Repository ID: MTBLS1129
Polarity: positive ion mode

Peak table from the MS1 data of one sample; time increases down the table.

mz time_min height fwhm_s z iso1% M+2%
459.277 2.83 7.3e3 2 - - -
497.233 2.83 4.4e3 2 - - -
493.478 2.83 4.2e3 3 - - -
498.945 2.84 7.4e3 2 3 63 -
257.979 2.84 5.2e3 6 - - -
601.990 2.84 3.8e3 1 3 110 -
539.785 2.85 6.9e3 4 2 68 -
218.974 2.85 4.2e3 7 - - -
554.260 2.86 5.5e3 3 3 95 -
594.614 2.86 1.3e4 2 3 84 -
433.941 2.86 1.0e4 2 2 52 -
578.252 2.86 9.5e3 2 3 70 -
434.193 2.86 8.9e3 2 2 32 -
538.279 2.86 7.4e3 2 2 71 -
847.895 2.86 6.7e3 2 2 86 -
538.527 2.87 6.7e3 2 2 36 -
500.188 2.87 5.2e3 2 - - -
469.751 2.87 2.2e4 2 - - -
469.501 2.87 2.0e4 2 2 50 -
393.955 2.87 2.0e4 2 - - -
785.389 2.87 1.3e4 2 2 84 -
469.999 2.87 1.2e4 2 - - -
474.910 2.87 1.1e4 2 3 93 -
625.662 2.87 1.0e4 3 3 95 -
501.603 2.87 5.5e3 2 3 88 -
443.599 2.87 4.7e3 2 3 80 -
402.687 2.88 1.6e4 2 - - -
402.939 2.88 1.3e4 2 - - -
536.582 2.88 1.1e4 2 3 93 -
470.245 2.88 4.2e3 2 - - -
416.228 2.88 4.1e3 3 - - -
516.315 2.89 9.9e3 2 - - -
360.187 2.89 4.5e3 3 3 73 -
577.299 2.89 4.0e3 2 2 64 -
659.849 2.89 3.9e3 3 2 79 -
637.868 2.89 5.0e3 3 2 72 -
407.461 2.90 5.3e3 2 2 40 -
513.599 2.90 4.0e3 2 3 68 -
703.365 2.90 3.7e3 3 2 61 -
681.377 2.90 8.2e3 3 2 71 -
272.933 2.90 7.4e3 1 - - -
462.743 2.90 6.7e3 2 - - -
407.710 2.90 5.0e3 2 - - -
525.287 2.91 2.6e4 1 - - -
445.256 2.91 7.6e3 1 2 28 -
445.008 2.91 6.3e3 3 2 52 -
503.306 2.91 4.7e3 2 - - -
224.075 2.91 4.6e3 2 - - -
583.797 2.92 5.2e3 3 2 57 -
471.260 2.92 9.1e3 2 - - -
573.315 2.92 4.5e3 1 - - -
471.009 2.93 7.2e3 2 2 62 -
304.212 2.93 3.8e3 2 - - -
564.319 2.93 1.7e4 2 2 62 -
506.761 2.93 6.4e3 2 - - -
631.376 2.93 4.0e3 2 - - -
506.508 2.94 5.7e3 2 2 75 -
532.618 2.94 4.6e3 2 3 84 -
400.242 2.95 1.2e4 2 3 64 -
610.844 2.95 6.4e3 3 2 66 -
514.801 2.95 5.2e3 3 2 65 -
448.213 2.95 2.7e4 2 3 64 -
599.840 2.95 2.5e4 2 2 62 -
272.936 2.95 8.0e3 5 - - -
671.812 2.95 6.8e3 2 2 84 -
433.971 2.95 6.0e3 3 2 34 -
434.220 2.95 5.3e3 2 - - -
571.331 2.95 4.6e3 3 2 68 -
425.731 2.96 4.5e3 2 2 52 -
569.314 2.97 2.1e4 2 - - -
606.844 2.97 5.2e3 3 - - -
272.933 2.98 7.5e3 3 - - -
381.847 2.98 4.6e3 2 - - -
276.126 2.98 7.6e3 2 - - -
613.320 2.98 4.0e3 2 - - -
459.982 2.99 2.2e4 2 - - -
468.715 2.99 1.2e4 2 2 58 -
624.616 2.99 7.1e3 2 - - -
917.448 2.99 6.5e3 2 2 86 -
375.376 2.99 4.7e3 2 - - -
441.294 2.99 4.6e3 2 - - -
523.931 2.99 4.3e3 2 3 99 -
375.173 2.99 4.0e3 3 - - -
578.293 2.99 3.8e3 2 - - -
684.817 3.00 4.3e3 2 - - -
673.354 3.00 4.2e3 4 1 69 -
436.754 3.00 1.1e4 2 2 88 -
183.185 3.00 6.5e3 2 - - -
255.945 3.01 1.6e4 67 - - -
257.975 3.01 4.8e3 3 - - -
218.974 3.01 3.9e3 6 - - -
783.355 3.01 4.7e3 2 - - -
316.056 3.02 2.4e4 1 - - -
198.940 3.02 1.9e4 1 - - -
318.877 3.02 1.3e4 2 - - -
231.907 3.02 8.8e3 10 - - -
188.917 3.02 8.7e3 2 - - -
273.955 3.02 8.1e3 57 - - -
625.055 3.02 7.7e3 2 - - -
280.097 3.02 7.0e3 2 - - -
120.079 3.02 4.5e3 1 - - -
229.144 3.02 4.5e3 2 - - -
501.599 3.02 4.5e3 2 3 79 -
783.853 3.03 2.3e4 2 2 81 -
535.557 3.03 9.3e3 3 3 88 -
167.548 3.03 4.9e3 263 - - -
522.903 3.03 3.7e3 2 - - -
608.384 3.03 2.7e4 2 1 26 -
613.339 3.03 1.5e4 2 - - -
652.025 3.03 1.3e4 2 3 107 -
554.280 3.03 4.8e3 2 3 57 -
457.263 3.05 8.7e3 3 - - -
478.296 3.05 5.5e3 3 2 53 -
457.007 3.06 8.9e3 2 2 61 -
540.040 3.06 1.5e4 2 - - -
539.792 3.06 1.3e4 3 2 81 -
520.266 3.06 6.9e3 2 3 83 -
257.979 3.06 4.9e3 9 - - -
719.382 3.06 4.9e3 3 3 118 -
719.712 3.06 4.9e3 2 3 69 -
515.420 3.07 2.9e4 2 1 23 -
502.773 3.07 8.5e3 2 2 58 -
279.092 3.07 8.2e3 11 - - -
540.543 3.07 4.3e3 2 - - -
408.212 3.07 4.1e3 2 - - -
558.277 3.08 9.4e3 2 3 85 -
272.933 3.08 8.5e3 4 - - -
817.936 3.08 6.6e3 2 2 105 -
721.347 3.08 5.9e3 3 - - -
231.910 3.08 5.1e3 3 - - -
725.043 3.08 3.8e3 3 3 127 -
481.234 3.08 1.8e4 2 3 88 -
484.246 3.08 7.3e3 2 2 48 -
491.942 3.08 7.0e3 2 - - -
491.732 3.08 4.9e3 2 - - -
556.989 3.09 2.8e4 2 3 93 -
569.636 3.09 6.7e3 2 3 84 -
834.974 3.09 6.2e3 2 2 82 -
491.590 3.09 4.5e3 2 - - -
652.410 3.09 1.7e4 2 - - -
657.367 3.09 9.9e3 2 - - -
427.483 3.09 8.0e3 2 2 44 -
427.734 3.09 5.5e3 3 - - -
442.756 3.10 7.6e3 2 2 48 -
616.330 3.10 4.0e3 3 3 97 -
459.748 3.11 8.1e3 2 2 58 -
539.297 3.11 6.5e3 2 3 92 -
443.005 3.11 5.2e3 2 2 40 -
497.211 3.11 2.2e4 2 3 77 -
509.861 3.11 5.5e3 2 3 73 -
373.161 3.11 4.4e3 3 2 33 -
491.886 3.11 3.8e3 2 3 100 -
243.206 3.12 1.6e4 3 - - -
451.218 3.12 5.9e3 2 - - -
745.309 3.12 5.7e3 3 2 80 -
484.562 3.12 5.1e3 2 3 90 -
552.307 3.12 4.6e3 1 - - -
651.331 3.12 4.4e3 2 - - -
639.816 3.12 4.3e3 2 2 83 -
513.814 3.12 9.4e3 3 2 63 -
614.349 3.12 8.0e3 2 2 53 -
422.550 3.12 6.3e3 2 - - -
489.732 3.12 4.5e3 2 2 60 -
655.889 3.13 1.5e4 2 2 72 -
232.930 3.13 6.9e3 3 - - -
326.826 3.13 5.6e3 1 3 55 -
675.630 3.13 4.5e3 2 3 151 -
231.907 3.13 6.1e3 5 - - -
913.422 3.13 5.6e3 2 - - -
913.629 3.13 5.1e3 3 - - -
913.218 3.13 4.9e3 2 - - -
279.096 3.14 7.9e3 3 - - -
273.166 3.14 1.4e4 3 1 13 -
696.440 3.14 1.0e4 2 1 34 -
752.898 3.14 4.9e3 3 - - -
692.868 3.14 4.7e3 2 2 80 -
752.635 3.14 4.6e3 2 - - -
714.021 3.15 9.6e3 2 3 71 -
716.375 3.15 4.5e3 3 2 43 -
724.349 3.15 3.8e3 3 2 79 -
239.088 3.15 2.6e4 3 1 11 -
229.139 3.15 1.3e4 2 - - -
217.107 3.15 7.4e3 3 - - -
173.081 3.15 4.6e3 3 - - -
358.712 3.16 6.9e3 1 2 42 -
204.105 3.17 5.4e3 3 - - -
241.105 3.18 7.0e3 2 - - -
521.807 3.19 1.1e4 2 2 60 -
740.463 3.19 7.7e3 2 1 29 -
745.410 3.19 3.8e3 1 - - -
272.933 3.19 7.9e3 9 - - -
218.977 3.19 3.8e3 4 - - -
370.736 3.19 3.7e3 2 - - -
443.256 3.20 9.9e3 2 1 29 -
188.069 3.20 4.0e3 4 - - -
503.536 3.21 5.1e3 3 2 86 -
799.180 3.21 4.5e3 2 - - -
503.789 3.21 7.6e3 2 - - -
257.979 3.21 4.7e3 6 - - -
271.114 3.21 4.6e3 2 - - -
457.268 3.21 4.6e3 2 - - -
799.062 3.21 3.9e3 3 - - -
710.610 3.21 3.8e3 2 - - -
430.242 3.22 2.5e4 2 1 20 -
799.315 3.22 3.8e3 3 - - -
619.342 3.22 4.7e3 2 - - -
657.335 3.22 4.6e3 3 2 66 -
126.989 3.23 4.0e3 3 - - -
560.971 3.23 8.5e3 2 3 89 -
689.899 3.23 8.4e3 2 2 74 -
272.936 3.23 8.1e3 18 - - -
392.752 3.23 4.2e3 2 2 33 -
784.488 3.23 4.0e3 2 - - -
431.708 3.24 1.9e4 2 2 47 -
641.876 3.24 3.9e3 1 - - -
645.598 3.25 1.2e4 2 - - -
645.342 3.25 9.2e3 2 2 90 -
860.462 3.25 6.8e3 2 1 23 -
860.115 3.25 5.1e3 2 1 50 -
626.834 3.25 4.8e3 2 2 43 -
655.080 3.25 4.8e3 3 2 40 -
860.787 3.25 4.7e3 2 - - -
627.092 3.25 4.4e3 2 - - -
646.091 3.25 4.2e3 2 - - -
411.003 3.25 4.2e3 2 - - -
61.010 3.25 3.9e3 3 - - -
622.348 3.26 3.2e4 2 2 62 -
633.339 3.26 1.4e4 2 2 60 -
427.883 3.26 1.3e4 2 - - -
339.047 3.26 1.3e4 2 1 20 -
641.323 3.26 1.1e4 2 2 68 -
450.039 3.26 1.0e4 2 - - -
215.050 3.26 8.9e3 2 - - -
472.021 3.26 5.7e3 2 - - -
259.203 3.26 2.2e4 3 - - -
666.348 3.28 8.7e3 2 2 62 -
553.779 3.28 8.3e3 2 2 34 -
553.532 3.28 7.2e3 3 2 75 -
793.431 3.29 5.1e3 2 3 125 -
203.063 3.30 1.1e4 4 - - -
299.109 3.30 2.8e4 2 1 12 -
406.653 3.30 1.0e4 2 2 38 -
315.077 3.30 4.6e3 2 - - -
550.629 3.30 3.9e3 2 3 90 -
277.192 3.31 1.7e4 2 - - -
666.857 3.32 6.3e3 3 2 88 -
869.612 3.32 3.8e3 2 - - -
285.131 3.32 7.2e3 3 - - -
830.840 3.32 6.8e3 4 - - -
850.061 3.32 5.9e3 2 - - -
870.021 3.32 4.8e3 2 - - -
869.811 3.32 4.8e3 2 - - -
725.017 3.32 4.6e3 3 2 69 -
767.157 3.32 4.3e3 3 - - -
779.979 3.32 4.1e3 3 - - -
650.975 3.33 2.6e4 2 - - -
185.115 3.33 1.4e4 3 - - -
766.700 3.33 1.4e4 3 - - -
714.732 3.33 1.4e4 4 - - -
857.368 3.33 1.2e4 2 - - -
830.511 3.33 1.2e4 4 - - -
857.575 3.33 1.0e4 2 - - -
279.092 3.33 8.6e3 12 - - -
905.916 3.33 8.6e3 4 - - -
952.742 3.33 8.3e3 4 - - -
849.862 3.33 8.1e3 4 - - -
996.513 3.33 6.3e3 2 - - -
664.748 3.33 5.3e3 3 - - -
996.712 3.33 4.8e3 3 - - -
846.271 3.33 2.6e4 4 - - -
705.473 3.33 2.3e4 2 - - -
939.850 3.33 2.3e4 3 - - -
939.737 3.33 1.9e4 3 - - -
769.612 3.33 1.5e4 4 - - -
779.613 3.33 1.3e4 4 - - -
712.011 3.33 1.2e4 3 - - -
766.857 3.33 1.1e4 3 - - -
906.098 3.33 8.5e3 3 - - -
779.797 3.33 8.0e3 4 - - -
952.522 3.33 7.9e3 4 - - -
849.763 3.33 7.7e3 2 - - -
659.828 3.33 6.3e3 4 - - -
952.852 3.33 5.9e3 4 - - -
769.789 3.33 5.5e3 3 - - -
848.262 3.33 5.2e3 4 - - -
993.207 3.33 4.7e3 3 - - -
944.176 3.33 4.5e3 4 3 95 -
772.875 3.33 4.3e3 4 - - -
708.387 3.33 4.1e3 4 - - -
943.954 3.33 4.0e3 3 3 110 -
218.977 3.33 3.9e3 10 - - -
857.475 3.34 1.2e4 3 - - -
764.400 3.34 9.8e3 4 - - -
712.155 3.34 9.4e3 3 - - -
714.896 3.34 7.6e3 3 - - -
944.067 3.34 5.1e3 4 - - -
713.726 3.34 3.9e3 4 3 94 -
858.408 3.34 1.3e4 2 - - -
715.507 3.34 1.1e4 3 - - -
858.210 3.34 1.1e4 2 - - -
709.872 3.34 9.5e3 4 - - -
858.604 3.34 9.2e3 3 - - -
903.008 3.34 8.1e3 3 - - -
903.194 3.34 7.2e3 3 - - -
772.692 3.34 6.4e3 5 - - -
764.468 3.34 5.9e3 3 - - -
715.850 3.34 5.9e3 2 - - -
257.975 3.34 4.2e3 5 - - -
713.953 3.34 3.8e3 4 - - -
716.010 3.34 3.8e3 2 - - -
709.728 3.35 9.8e3 2 - - -
858.807 3.35 7.5e3 3 - - -
993.311 3.35 4.8e3 3 - - -
939.520 3.35 4.2e3 3 - - -
721.839 3.35 3.9e3 3 - - -
240.150 3.35 1.9e4 2 - - -
940.522 3.35 4.5e3 4 - - -
536.281 3.36 2.3e4 2 2 61 -
279.096 3.36 8.3e3 5 - - -
725.323 3.36 4.0e3 1 - - -
940.060 3.37 2.5e4 3 - - -
940.184 3.37 2.0e4 5 - - -
481.190 3.37 8.7e3 2 2 61 -
628.597 3.37 7.6e3 2 3 89 -
651.362 3.37 5.0e3 2 - - -
653.892 3.37 4.9e3 2 3 82 -
641.249 3.37 1.7e4 2 3 101 -
481.441 3.37 8.1e3 2 - - -
594.548 3.37 7.2e3 3 2 43 -
888.118 3.37 4.9e3 3 - - -
961.869 3.37 4.5e3 2 - - -
490.679 3.37 3.9e3 2 - - -
940.295 3.38 1.3e4 6 - - -
594.295 3.38 5.5e3 3 2 97 -
610.744 3.38 3.9e3 2 - - -
999.316 3.38 3.8e3 3 2 86 -
998.567 3.38 2.0e4 5 - - -
694.356 3.38 4.8e3 2 1 53 -
566.564 3.38 3.8e3 2 - - -
998.938 3.39 1.4e4 3 - - -
692.304 3.39 5.2e3 2 - - -
830.355 3.39 1.5e4 4 - - -
922.506 3.39 1.3e4 4 - - -
922.619 3.39 1.0e4 5 - - -
922.840 3.39 6.9e3 4 - - -
922.954 3.39 5.9e3 3 - - -
830.459 3.40 1.5e4 3 - - -
830.560 3.40 1.1e4 3 - - -
922.394 3.40 9.7e3 4 3 98 -
933.296 3.40 5.5e3 5 - - -
881.447 3.40 4.8e3 5 - - -
655.956 3.40 4.2e3 2 - - -
933.064 3.41 1.0e4 4 - - -
933.176 3.41 8.8e3 5 - - -
473.271 3.41 5.3e3 2 - - -
881.172 3.42 7.9e3 2 - - -
237.002 3.42 4.3e3 3 - - -
257.975 3.42 3.9e3 2 - - -
272.933 3.42 7.3e3 4 - - -
388.194 3.43 2.1e4 2 2 44 -
203.064 3.43 1.4e4 2 - - -
805.187 3.43 9.6e3 2 - - -
805.587 3.43 8.6e3 2 - - -
805.785 3.43 6.4e3 1 - - -
805.388 3.44 1.0e4 2 - - -
873.943 3.44 7.8e3 2 2 101 -
595.614 3.44 4.1e3 3 3 88 -
804.982 3.44 3.8e3 2 - - -
231.907 3.45 6.3e3 11 - - -
199.188 3.46 4.6e3 132 - - -
933.001 3.47 4.4e3 2 - - -
257.979 3.48 4.7e3 8 - - -
834.999 3.48 4.3e3 3 - - -
218.977 3.48 3.8e3 3 - - -
304.247 3.48 9.1e3 2 - - -
720.793 3.48 6.7e3 2 2 77 -
701.821 3.48 4.9e3 2 2 76 -
229.139 3.48 4.2e3 9 - - -
272.936 3.49 8.1e3 6 - - -
878.344 3.49 5.0e3 2 2 82 -
331.209 3.50 8.5e3 4 - - -
98.985 3.50 4.4e3 3 - - -
318.876 3.52 1.2e4 1 - - -
280.098 3.52 9.2e3 2 - - -
231.910 3.52 9.0e3 3 - - -
272.933 3.52 8.9e3 10 - - -
763.427 3.53 5.6e3 2 - - -
171.148 3.54 1.6e4 2 - - -
620.257 3.54 7.2e3 3 2 61 -
679.356 3.54 4.5e3 1 - - -
465.891 3.54 4.1e3 2 3 61 -
544.028 3.55 7.1e3 2 - - -
543.777 3.55 6.0e3 2 2 79 -
719.377 3.55 4.1e3 2 - - -
260.166 3.55 1.3e4 2 - - -
725.029 3.55 5.2e3 3 - - -
678.576 3.56 1.3e4 2 - - -
847.961 3.56 1.1e4 2 2 71 -
678.976 3.56 9.2e3 2 - - -
848.210 3.56 8.8e3 2 - - -
